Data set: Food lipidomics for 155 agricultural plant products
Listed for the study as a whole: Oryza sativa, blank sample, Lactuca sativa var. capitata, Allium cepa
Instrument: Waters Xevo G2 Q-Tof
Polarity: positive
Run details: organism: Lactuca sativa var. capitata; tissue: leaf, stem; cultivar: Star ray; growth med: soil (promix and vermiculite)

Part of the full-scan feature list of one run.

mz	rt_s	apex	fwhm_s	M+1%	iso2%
125.109	610	3.4e2	4	-	-
114.095	610	4.6e2	2	-	-
149.021	610	4.5e2	1	-	-
392.293	610	4.2e2	3	-	-
427.374	610	3.9e2	4	-	-
893.506	610	3.5e2	2	-	-
673.474	610	3.1e2	2	-	-
688.492	611	5.0e2	5	-	-
575.500	611	4.0e2	4	-	-
139.123	611	3.9e2	4	-	-
892.533	611	3.1e2	3	-	-
170.127	611	1.0e3	5	-	-
536.436	611	7.6e2	8	-	-
782.574	611	5.0e2	1	-	-
893.547	611	6.3e2	9	69	-
713.468	611	5.5e2	2	-	-
716.528	611	3.4e2	3	-	-
1089.926	612	3.1e2	3	-	-
766.650	612	5.4e2	1	-	-
691.500	612	5.2e2	2	-	-
1050.924	612	3.5e2	2	-	-
976.904	612	3.3e2	4	-	-
169.132	612	8.1e2	2	-	-
886.831	612	5.4e2	3	-	-
128.108	612	4.1e2	1	-	-
429.369	613	8.6e2	3	-	-
691.512	613	5.2e2	2	-	-
1048.910	613	1.1e3	4	64	-
712.483	613	6.0e2	2	-	-
892.552	613	3.8e2	2	-	-
167.037	613	3.3e2	5	-	-
183.151	614	5.3e2	2	-	-
279.159	614	4.0e2	2	-	-
392.296	614	3.4e2	3	-	-
714.520	614	7.3e2	2	-	-
207.156	614	4.0e2	2	-	-
695.468	614	5.7e2	7	-	-
392.282	614	4.2e2	2	-	-
241.204	614	3.2e2	2	-	-
188.961	615	1.2e3	3	-	-
690.511	615	1.0e3	4	-	-
695.455	615	3.8e2	2	-	-
1049.915	615	7.9e2	2	-	-
861.829	615	3.9e2	2	-	-
425.798	615	4.2e2	2	-	-
892.524	615	4.0e2	2	-	-
151.124	615	3.9e2	2	-	-
716.540	615	4.1e2	3	-	-
895.543	616	4.2e2	2	-	-
872.600	616	6.1e2	2	-	-
912.854	616	5.9e2	2	-	-
536.437	616	5.3e2	1	53	-
139.123	616	8.8e2	2	-	-
758.566	616	7.6e2	2	41	-
535.425	616	3.0e2	3	-	-
147.932	617	1.2e3	11	-	-
169.134	617	5.7e2	2	-	-
716.513	617	4.2e2	3	-	-
429.373	617	3.5e2	3	-	-
860.809	617	3.1e2	3	-	-
170.130	617	1.2e3	22	-	-
536.420	618	4.7e2	3	-	-
409.383	618	6.6e2	5	-	-
167.032	618	5.2e2	2	-	-
715.505	618	4.3e2	2	-	-
207.161	618	3.8e2	1	-	-
1249.133	618	3.7e2	1	-	-
690.531	618	4.1e2	3	-	-
782.565	618	3.4e2	4	-	-
895.558	619	4.1e2	2	-	-
425.799	619	3.1e2	1	-	-
712.488	619	9.2e2	6	-	-
784.572	619	6.8e2	1	-	-
171.152	619	4.3e2	6	-	-
338.351	619	4.0e2	1	-	-
871.581	619	1.1e3	2	-	-
169.133	619	7.4e2	2	-	-
819.797	619	4.6e2	1	-	-
409.376	619	4.5e2	1	-	-
691.513	619	4.4e2	2	-	-
183.149	620	6.1e2	3	-	-
893.555	620	4.9e2	2	-	-
713.494	620	3.5e2	3	-	-
688.485	620	4.9e2	2	-	-
125.104	620	3.7e2	2	-	-
392.288	620	3.5e2	4	-	-
906.886	620	3.4e2	5	-	-
690.501	620	8.1e2	7	-	-
819.816	620	6.8e2	2	28	-
836.864	620	5.3e2	3	-	-
877.868	620	4.9e2	2	-	-
872.603	620	3.5e2	3	-	-
167.038	620	3.0e2	2	-	-
872.565	621	8.3e2	2	-	-
834.815	621	7.4e2	3	-	-
860.840	621	5.1e2	2	-	-
715.520	621	3.7e2	5	-	-
713.507	621	3.2e2	3	-	-
836.841	621	1.3e3	5	69	-
837.815	621	6.0e2	2	-	-
695.467	621	3.2e2	2	-	-
226.187	621	3.1e2	1	-	-
111.091	621	3.2e2	2	-	-
190.959	622	8.9e2	9	-	-
961.882	622	3.8e2	2	-	-
171.145	622	3.1e2	2	-	-
861.841	622	4.2e2	5	-	-
878.878	622	3.6e2	5	-	-
713.479	622	3.1e2	2	-	-
391.271	622	7.3e2	2	-	-
819.827	622	3.8e2	4	-	-
697.472	622	3.5e2	2	-	-
677.726	622	3.2e2	2	-	-
719.450	622	3.1e2	2	-	-
409.387	622	3.0e2	2	-	-
860.827	623	5.5e2	2	-	-
279.159	623	4.5e2	4	-	-
820.830	623	4.3e2	3	-	-
834.830	623	3.8e2	3	-	-
717.458	623	3.5e2	2	-	-
960.915	623	3.5e2	3	-	-
427.383	623	3.0e2	2	-	-
190.962	623	7.6e2	2	-	-
894.538	623	4.7e2	9	-	-
860.846	623	4.5e2	2	-	-
893.551	623	4.3e2	6	-	-
139.125	623	4.1e2	4	-	-
872.618	623	3.6e2	2	-	-
1205.070	624	9.7e2	6	77	-
894.553	624	4.1e2	3	-	-
712.504	624	4.0e2	3	-	-
695.452	624	5.4e2	5	-	-
1249.085	624	3.8e2	4	-	-
862.859	624	3.6e2	2	-	-
694.748	624	3.3e2	2	37	-
537.447	624	3.0e2	2	-	-
836.825	624	4.0e2	3	-	-
1322.242	624	3.0e2	3	90	-
715.501	625	3.9e2	1	-	-
129.101	625	3.4e2	5	-	-
409.380	625	3.3e2	2	-	-
151.126	625	3.2e2	1	-	-
691.508	625	3.2e2	4	-	-
886.838	625	1.2e3	2	-	-
1205.047	625	1.0e3	3	72	-
872.575	625	1.0e3	2	30	-
535.426	625	3.7e2	3	-	-
960.881	625	5.6e2	3	-	-
888.843	625	3.6e2	6	-	-
871.566	626	1.1e3	3	-	-
713.490	626	5.1e2	4	-	-
149.023	626	1.1e3	2	-	-
716.512	626	4.7e2	3	-	-
895.539	627	3.6e2	3	-	-
1321.194	627	3.8e2	2	-	-
690.504	627	7.3e2	2	-	-
927.857	627	3.6e2	1	-	-
688.503	628	3.1e2	4	-	-
712.480	628	4.2e2	2	-	-
758.569	628	3.7e2	3	-	-
1321.240	628	3.1e2	3	-	-
759.587	628	3.0e2	2	-	-
1206.044	628	4.7e2	1	-	-
696.461	628	4.7e2	2	59	-
128.108	628	3.4e2	3	-	-
714.504	628	1.0e3	6	-	-
712.512	628	6.3e2	1	-	-
151.121	628	3.5e2	4	-	-
886.846	629	1.2e3	3	-	-
207.162	629	4.4e2	3	-	-
427.373	629	4.2e2	3	-	-
125.109	629	4.0e2	3	-	-
758.556	629	3.7e2	1	-	-
780.551	629	3.1e2	3	-	-
167.035	629	7.1e2	1	-	-
1207.054	629	3.1e2	1	-	-
872.582	630	5.1e2	4	-	-
691.499	630	3.5e2	2	-	-
719.452	630	5.4e2	1	-	-
782.573	630	3.8e2	2	-	-
576.518	630	3.4e2	2	-	-
183.143	630	3.1e2	2	-	-
1322.219	630	3.0e2	3	-	-
1219.029	630	3.4e2	2	-	-
409.386	631	6.1e2	2	-	-
190.952	631	5.2e2	2	-	-
805.840	631	4.4e2	2	57	-
279.161	631	3.3e2	4	-	-
147.932	631	1.2e3	9	-	-
190.957	631	1.1e3	4	-	-
871.565	631	1.0e3	3	-	-
188.957	631	9.5e2	7	-	-
690.515	631	7.9e2	5	-	-
712.508	631	5.3e2	1	-	-
886.834	631	4.4e2	1	-	-
893.546	631	6.6e2	4	-	-
908.541	631	3.2e2	1	-	-
782.561	632	3.5e2	2	-	-
872.576	632	7.8e2	5	-	-
1126.050	633	3.1e2	3	-	-
